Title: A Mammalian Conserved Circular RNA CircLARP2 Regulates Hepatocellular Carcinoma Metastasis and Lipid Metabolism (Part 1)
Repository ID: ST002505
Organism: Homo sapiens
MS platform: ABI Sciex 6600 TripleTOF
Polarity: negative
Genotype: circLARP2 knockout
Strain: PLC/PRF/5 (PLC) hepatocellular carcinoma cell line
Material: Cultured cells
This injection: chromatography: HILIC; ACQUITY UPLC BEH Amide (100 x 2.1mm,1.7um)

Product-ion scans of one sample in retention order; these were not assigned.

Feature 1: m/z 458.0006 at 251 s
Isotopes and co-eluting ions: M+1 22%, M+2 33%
LARGE, 15-100%:
164.071
SMALL, 0-15%:
59.014	130.085	147.051	156.991	262.054

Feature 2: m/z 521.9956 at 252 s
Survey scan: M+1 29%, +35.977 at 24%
LARGE, 15-100%:
130.085	156.991	228.064
SMALL, 0-15%:
59.013	164.071

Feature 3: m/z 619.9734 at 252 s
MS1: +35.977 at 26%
LARGE, 15-100%:
130.085	156.991	228.064
SMALL, 0-15%:
59.011	254.974	326.034

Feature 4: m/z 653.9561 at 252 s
LARGE, 15-100%:
156.989	164.073	228.064	262.047
SMALL, 0-15%:
59.014	130.084	254.958	254.974	326.039	360.025

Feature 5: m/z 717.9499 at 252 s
LARGE, 15-100%:
156.989	228.062	326.042	424.018
SMALL, 0-15%:
130.089	164.071	229.064	254.965	262.052	352.939

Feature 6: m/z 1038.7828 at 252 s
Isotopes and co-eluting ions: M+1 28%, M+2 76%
LARGE, 15-100%:
156.989	228.064	352.928	450.915	548.890	646.857	744.839
SMALL, 0-15%:
130.089	254.969	326.039	424.004	647.865	842.812	842.853

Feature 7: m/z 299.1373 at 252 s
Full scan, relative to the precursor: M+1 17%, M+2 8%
LARGE, 15-100%:
130.085

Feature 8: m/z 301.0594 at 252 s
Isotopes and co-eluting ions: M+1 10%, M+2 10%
LARGE, 15-100%:
74.028	116.048	130.065	130.089	142.066	159.091	203.084	241.041
SMALL, 0-15%:
59.013	72.007	129.060	132.093	157.074	186.056

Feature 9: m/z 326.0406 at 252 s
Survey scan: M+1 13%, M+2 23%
LARGE, 15-100%:
130.087
SMALL, 0-15%:
59.014

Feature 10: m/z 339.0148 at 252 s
LARGE, 15-100%:
130.065	130.085	241.037
SMALL, 0-15%:
59.013	129.055	157.076

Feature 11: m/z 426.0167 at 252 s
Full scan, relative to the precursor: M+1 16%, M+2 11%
LARGE, 15-100%:
130.087
SMALL, 0-15%:
59.013	132.095	132.946	156.991	228.064	230.056	241.034

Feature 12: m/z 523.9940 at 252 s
LARGE, 15-100%:
130.085	156.993	228.062
SMALL, 0-15%:
59.016	131.089	132.092	132.944	158.987	230.063

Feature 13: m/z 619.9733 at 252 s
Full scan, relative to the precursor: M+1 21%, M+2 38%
LARGE, 15-100%:
130.087	156.989	228.064
SMALL, 0-15%:
229.068	326.045

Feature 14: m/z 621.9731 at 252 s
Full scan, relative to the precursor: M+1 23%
LARGE, 15-100%:
130.085	156.991	228.066	230.067
SMALL, 0-15%:
132.944	158.987	229.071	254.965	326.039	328.032

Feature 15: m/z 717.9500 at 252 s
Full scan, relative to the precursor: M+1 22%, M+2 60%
LARGE, 15-100%:
156.989	228.064	326.037	424.024
SMALL, 0-15%:
130.085	229.068	254.969	352.939

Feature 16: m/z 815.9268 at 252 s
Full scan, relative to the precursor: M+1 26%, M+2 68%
LARGE, 15-100%:
156.989	228.064	326.039	352.944	424.013	521.986
SMALL, 0-15%:
130.085	229.066	254.965	425.023	450.918	619.964

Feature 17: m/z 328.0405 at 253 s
LARGE, 15-100%:
130.090
SMALL, 0-15%:
59.015	131.089	132.090	132.101

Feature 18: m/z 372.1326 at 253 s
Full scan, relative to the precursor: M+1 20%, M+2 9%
LARGE, 15-100%:
116.052	130.084	159.089	203.078	241.039
SMALL, 0-15%:
59.011	72.008	74.022	89.023	100.035	101.019	119.035	142.064	186.056

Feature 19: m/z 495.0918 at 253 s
LARGE, 15-100%:
130.085	299.135
SMALL, 0-15%:
228.066

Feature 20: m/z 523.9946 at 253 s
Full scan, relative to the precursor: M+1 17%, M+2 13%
LARGE, 15-100%:
130.088	156.989	228.063	230.062
SMALL, 0-15%:
59.014	131.089	132.947	158.990	229.062	299.138

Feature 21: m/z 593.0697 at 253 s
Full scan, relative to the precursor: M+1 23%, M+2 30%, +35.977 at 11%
LARGE, 15-100%:
130.087	156.989	228.063	299.135
SMALL, 0-15%:
59.013	158.985	230.065	300.142

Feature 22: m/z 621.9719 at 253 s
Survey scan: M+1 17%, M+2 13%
LARGE, 15-100%:
130.085	156.991	228.063	230.060
SMALL, 0-15%:
59.013	132.944	158.987	229.068	299.138	326.037	328.029	328.900

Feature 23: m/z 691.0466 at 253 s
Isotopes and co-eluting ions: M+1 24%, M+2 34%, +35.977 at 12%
LARGE, 15-100%:
130.085	156.989	228.061	299.138
SMALL, 0-15%:
158.990	230.062	326.034	397.113	495.076

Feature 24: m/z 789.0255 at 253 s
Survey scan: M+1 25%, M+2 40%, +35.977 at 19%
LARGE, 15-100%:
130.087	156.989	228.061	299.133	326.039	397.105	424.012	495.086
SMALL, 0-15%:
229.060	254.969	352.949	492.856	593.056	593.073

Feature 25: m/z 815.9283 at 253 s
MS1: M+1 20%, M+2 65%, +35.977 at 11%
LARGE, 15-100%:
156.991	228.063	326.042	352.941	424.012	521.995
SMALL, 0-15%:
130.087	229.064	254.971	299.138	397.102	450.918	495.089	619.970

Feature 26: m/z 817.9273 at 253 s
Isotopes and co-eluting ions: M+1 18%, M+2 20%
LARGE, 15-100%:
156.991	228.061	326.034	352.952	424.012	426.017	522.005	523.988
SMALL, 0-15%:
130.085	230.060	254.962	328.039	354.942	561.926

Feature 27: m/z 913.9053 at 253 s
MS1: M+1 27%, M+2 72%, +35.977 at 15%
LARGE, 15-100%:
156.989	228.061	326.039	352.941	424.012	450.915	521.989	619.967
SMALL, 0-15%:
130.087	254.967	425.022	426.017	522.997	548.892

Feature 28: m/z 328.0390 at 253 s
LARGE, 15-100%:
130.087
SMALL, 0-15%:
59.015	89.023	131.092	132.093

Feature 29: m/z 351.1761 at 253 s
LARGE, 15-100%:
59.014	101.023	119.035	130.087
SMALL, 0-15%:
71.015	83.015	89.022	100.038

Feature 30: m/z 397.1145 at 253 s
LARGE, 15-100%:
130.087

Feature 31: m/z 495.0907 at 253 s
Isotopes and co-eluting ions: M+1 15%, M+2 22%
LARGE, 15-100%:
130.087
SMALL, 0-15%:
228.066	299.133

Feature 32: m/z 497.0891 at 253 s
LARGE, 15-100%:
130.087	241.034	299.138
SMALL, 0-15%:
131.089	203.084	204.014	228.063	301.134

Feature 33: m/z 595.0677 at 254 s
LARGE, 15-100%:
130.087	228.063	230.058	241.039	299.133	301.136	339.006
SMALL, 0-15%:
131.089	132.944	156.987	203.086	204.022	300.147	301.058

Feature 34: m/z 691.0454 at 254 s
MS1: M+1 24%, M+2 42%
LARGE, 15-100%:
130.085	228.066	299.135
SMALL, 0-15%:
156.989	301.129	326.044	339.022	397.108	495.086

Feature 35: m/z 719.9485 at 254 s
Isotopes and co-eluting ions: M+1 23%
LARGE, 15-100%:
156.989	228.066	230.065	299.135
SMALL, 0-15%:
130.087	158.988	254.967	326.039	328.039	328.895	352.944	354.937	424.012	426.008

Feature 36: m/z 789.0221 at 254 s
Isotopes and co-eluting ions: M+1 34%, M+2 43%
LARGE, 15-100%:
156.987	228.063	299.135	326.039	397.110	424.006	495.089
SMALL, 0-15%:
130.085	229.062	230.062	254.969	426.020	496.096	593.063

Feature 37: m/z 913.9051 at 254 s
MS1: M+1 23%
LARGE, 15-100%:
156.993	228.066	299.138	326.039	352.936	424.015	450.915	521.989	619.963
SMALL, 0-15%:
130.085	254.960	495.095	548.889	717.950

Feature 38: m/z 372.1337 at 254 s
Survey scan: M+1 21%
LARGE, 15-100%:
116.049	130.090	159.093	203.080	241.034
SMALL, 0-15%:
59.013	72.006	74.024	129.052	131.091	142.064	242.032

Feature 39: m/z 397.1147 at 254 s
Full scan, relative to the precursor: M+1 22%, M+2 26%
LARGE, 15-100%:
130.089

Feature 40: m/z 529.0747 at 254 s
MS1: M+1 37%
LARGE, 15-100%:
130.087	164.073	333.113
SMALL, 0-15%:
131.094	132.947	134.943	147.041	156.989	203.084	228.064	241.041	262.047	299.136	301.129

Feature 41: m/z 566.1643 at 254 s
LARGE, 15-100%:
130.085	299.138
SMALL, 0-15%:
164.073	228.059	300.148	333.113

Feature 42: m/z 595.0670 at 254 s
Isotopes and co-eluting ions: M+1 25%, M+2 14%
LARGE, 15-100%:
130.084	228.064	230.058	241.041	299.138	301.137
SMALL, 0-15%:
131.089	156.989	204.022	229.062	300.143	301.059	301.073	339.004

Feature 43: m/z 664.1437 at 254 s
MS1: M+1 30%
LARGE, 15-100%:
130.085	228.061	299.136
SMALL, 0-15%:
300.138

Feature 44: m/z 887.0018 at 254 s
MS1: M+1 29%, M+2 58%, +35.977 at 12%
LARGE, 15-100%:
156.993	228.066	299.138	326.037	397.102	424.018	495.092	522.005	593.064
SMALL, 0-15%:
130.085	229.066	230.067	496.087	691.043

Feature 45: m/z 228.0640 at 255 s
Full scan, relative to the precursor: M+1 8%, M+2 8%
LARGE, 15-100%:
130.087
SMALL, 0-15%:
59.014

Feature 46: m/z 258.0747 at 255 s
LARGE, 15-100%:
89.023	130.085
SMALL, 0-15%:
43.019	59.013	88.040

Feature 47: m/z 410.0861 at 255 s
LARGE, 15-100%:
241.037
SMALL, 0-15%:
59.014	130.068	130.089	146.046	147.051	157.070	164.064	190.071	212.082	242.043	282.078

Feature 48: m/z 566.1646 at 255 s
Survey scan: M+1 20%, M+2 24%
LARGE, 15-100%:
130.085	299.141
SMALL, 0-15%:
131.095	228.059	300.130

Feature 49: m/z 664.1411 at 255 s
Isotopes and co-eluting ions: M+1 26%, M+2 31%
LARGE, 15-100%:
130.087	228.061	299.133
SMALL, 0-15%:
300.140

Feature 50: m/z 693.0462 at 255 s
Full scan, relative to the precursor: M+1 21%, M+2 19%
LARGE, 15-100%:
130.087	228.061	299.138
SMALL, 0-15%:
156.993	230.063	300.140	301.139	326.042	339.007	339.025	397.111	399.110	426.005

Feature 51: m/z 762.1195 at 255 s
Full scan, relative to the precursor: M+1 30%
LARGE, 15-100%:
130.085	228.064	299.136	397.113
SMALL, 0-15%:
156.991	300.143	326.039	468.180	495.089	566.161

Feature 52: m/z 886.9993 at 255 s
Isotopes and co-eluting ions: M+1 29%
LARGE, 15-100%:
228.068	299.136	424.015	495.083	593.057
SMALL, 0-15%:
130.087	156.986	299.107	300.138	326.044	352.947	397.102	521.999	566.171

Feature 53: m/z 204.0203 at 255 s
LARGE, 15-100%:
130.089
SMALL, 0-15%:
74.025	75.030	84.081	88.045	116.048	117.058	117.067	143.073

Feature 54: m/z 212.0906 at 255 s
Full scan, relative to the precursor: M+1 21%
LARGE, 15-100%:
130.087
SMALL, 0-15%:
59.013	59.016	82.068	88.040	116.043

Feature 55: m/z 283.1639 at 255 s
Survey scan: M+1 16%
LARGE, 15-100%:
130.089
SMALL, 0-15%:
88.040	150.045

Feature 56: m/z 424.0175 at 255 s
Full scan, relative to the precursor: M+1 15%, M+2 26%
LARGE, 15-100%:
130.087
SMALL, 0-15%:
59.015	146.044	156.991	228.059

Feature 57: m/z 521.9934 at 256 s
LARGE, 15-100%:
130.087	156.991	228.061
SMALL, 0-15%:
59.015	131.092	299.138

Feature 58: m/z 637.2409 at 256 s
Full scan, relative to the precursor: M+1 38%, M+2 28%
LARGE, 15-100%:
130.087	299.133
SMALL, 0-15%:
156.989	228.066	300.133

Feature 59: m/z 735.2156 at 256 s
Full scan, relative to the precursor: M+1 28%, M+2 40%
LARGE, 15-100%:
299.138
SMALL, 0-15%:
130.085	228.066	300.143	468.180

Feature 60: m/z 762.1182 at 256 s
LARGE, 15-100%:
228.061	299.136
SMALL, 0-15%:
130.085	300.135	397.119	468.190	495.090	566.171

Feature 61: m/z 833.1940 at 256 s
LARGE, 15-100%:
228.070	299.133
SMALL, 0-15%:
130.085	300.140	326.037	397.108	468.190	495.093	566.118	566.171	637.219

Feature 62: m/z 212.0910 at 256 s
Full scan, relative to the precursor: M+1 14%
LARGE, 15-100%:
130.087
SMALL, 0-15%:
59.015	82.067	88.038	130.109

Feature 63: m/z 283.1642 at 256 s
LARGE, 15-100%:
130.089
SMALL, 0-15%:
88.041	150.041

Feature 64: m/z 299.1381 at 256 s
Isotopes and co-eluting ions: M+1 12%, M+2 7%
LARGE, 15-100%:
130.087
SMALL, 0-15%:
88.041

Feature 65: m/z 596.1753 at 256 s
LARGE, 15-100%:
89.025	130.087	258.075	299.136
SMALL, 0-15%:
59.017	71.016	85.032	88.037	101.027	113.021	119.037	130.055	204.014	300.138

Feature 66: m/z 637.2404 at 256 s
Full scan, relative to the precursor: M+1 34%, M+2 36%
LARGE, 15-100%:
130.087	299.138
SMALL, 0-15%:
130.047	258.073	300.140

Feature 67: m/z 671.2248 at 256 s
LARGE, 15-100%:
130.089	164.073	299.133	333.126
SMALL, 0-15%:
130.050	300.135

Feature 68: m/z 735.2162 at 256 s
LARGE, 15-100%:
130.089	299.138
SMALL, 0-15%:
228.061	300.145	333.128	468.202

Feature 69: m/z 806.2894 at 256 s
LARGE, 15-100%:
299.138
SMALL, 0-15%:
130.090	299.099	468.193	637.240

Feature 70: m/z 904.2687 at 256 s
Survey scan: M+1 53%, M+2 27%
LARGE, 15-100%:
299.133	468.174	637.222
SMALL, 0-15%:
130.085	228.059	300.128	397.094	566.095	566.151	637.183	638.219	735.069	735.172	806.267

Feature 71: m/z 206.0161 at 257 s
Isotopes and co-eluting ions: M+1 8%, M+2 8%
LARGE, 15-100%:
130.087

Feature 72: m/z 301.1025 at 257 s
LARGE, 15-100%:
130.087
SMALL, 0-15%:
88.038	116.046	130.050	131.086	132.096	203.086	241.043

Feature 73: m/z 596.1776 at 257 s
LARGE, 15-100%:
89.023	130.084	258.073	299.138
SMALL, 0-15%:
130.047	131.094	147.043	164.071	190.075	229.068	229.077	259.080	300.147	300.162

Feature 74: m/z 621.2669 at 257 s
LARGE, 15-100%:
130.089	258.070	283.162	299.128
SMALL, 0-15%:
89.019	130.047	131.087	206.020	228.059	259.069	283.126	284.154	298.201	299.089

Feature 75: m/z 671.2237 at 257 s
LARGE, 15-100%:
130.090	164.080	283.162	299.145	333.128
SMALL, 0-15%:
130.047	206.028	258.079	283.141	333.082	334.127	372.122

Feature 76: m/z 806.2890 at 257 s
LARGE, 15-100%:
299.140
SMALL, 0-15%:
130.053	130.085	164.078	299.109	300.150	333.126	468.189	637.236

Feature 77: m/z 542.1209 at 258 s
LARGE, 15-100%:
130.089	146.044	204.020	241.043	299.128
SMALL, 0-15%:
130.040	131.094	164.067	190.067	190.079	203.084	242.037	299.099	372.131

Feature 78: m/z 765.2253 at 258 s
LARGE, 15-100%:
130.089	258.070	299.138
SMALL, 0-15%:
89.022	204.016	299.104	300.138	301.139	427.123	468.186	468.201

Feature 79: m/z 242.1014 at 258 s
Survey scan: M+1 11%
LARGE, 15-100%:
89.023	130.085
SMALL, 0-15%:
43.019	61.989	88.037

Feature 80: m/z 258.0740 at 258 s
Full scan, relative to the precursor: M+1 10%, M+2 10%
LARGE, 15-100%:
89.023	130.085
SMALL, 0-15%:
43.021	88.042	130.053

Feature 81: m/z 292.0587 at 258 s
LARGE, 15-100%:
89.026	147.044	164.069
SMALL, 0-15%:
43.017	72.012	91.058	103.055	130.085	146.053

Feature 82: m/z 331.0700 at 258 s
LARGE, 15-100%:
89.026	116.051	164.071	203.080
SMALL, 0-15%:
43.021	74.021	103.050	129.059	130.065	142.054	147.046	159.084	241.032

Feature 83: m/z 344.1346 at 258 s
LARGE, 15-100%:
59.014	71.011	89.022	147.041	164.069
SMALL, 0-15%:
72.012	85.031	101.026	103.053	113.028	146.048	190.069

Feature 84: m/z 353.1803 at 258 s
LARGE, 15-100%:
59.016	130.089	131.091
SMALL, 0-15%:
61.023	88.041	89.027	100.037	101.023	101.046	119.031	121.043	130.045	132.012	132.095

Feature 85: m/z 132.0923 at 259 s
LARGE, 15-100%:
59.013

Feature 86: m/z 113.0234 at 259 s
LARGE, 15-100%:
41.002	55.016	68.999	71.011	84.019

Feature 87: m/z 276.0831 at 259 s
LARGE, 15-100%:
71.013	89.025	114.025	147.043	156.035	164.071	186.046
SMALL, 0-15%:
69.036	72.006	72.988	84.012	103.054	113.022	126.023

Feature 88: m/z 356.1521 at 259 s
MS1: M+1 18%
LARGE, 15-100%:
43.020	59.015	89.022	114.055	116.052	121.021	130.089	150.038	157.033	159.084	187.040	203.082	225.058	225.075

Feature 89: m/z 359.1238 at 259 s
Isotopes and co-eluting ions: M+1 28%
LARGE, 15-100%:
146.044	190.071
SMALL, 0-15%:
59.017	61.984	71.010	73.031	74.025	89.026	102.061	128.034	130.090	130.093	171.011	190.038

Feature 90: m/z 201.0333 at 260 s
LARGE, 15-100%:
59.018	89.029	130.089
SMALL, 0-15%:
43.018

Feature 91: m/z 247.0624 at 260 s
LARGE, 15-100%:
59.013	71.010	72.043	74.025	85.009	99.060	103.018	115.027	119.032	127.022	130.084	140.989	157.028	184.972
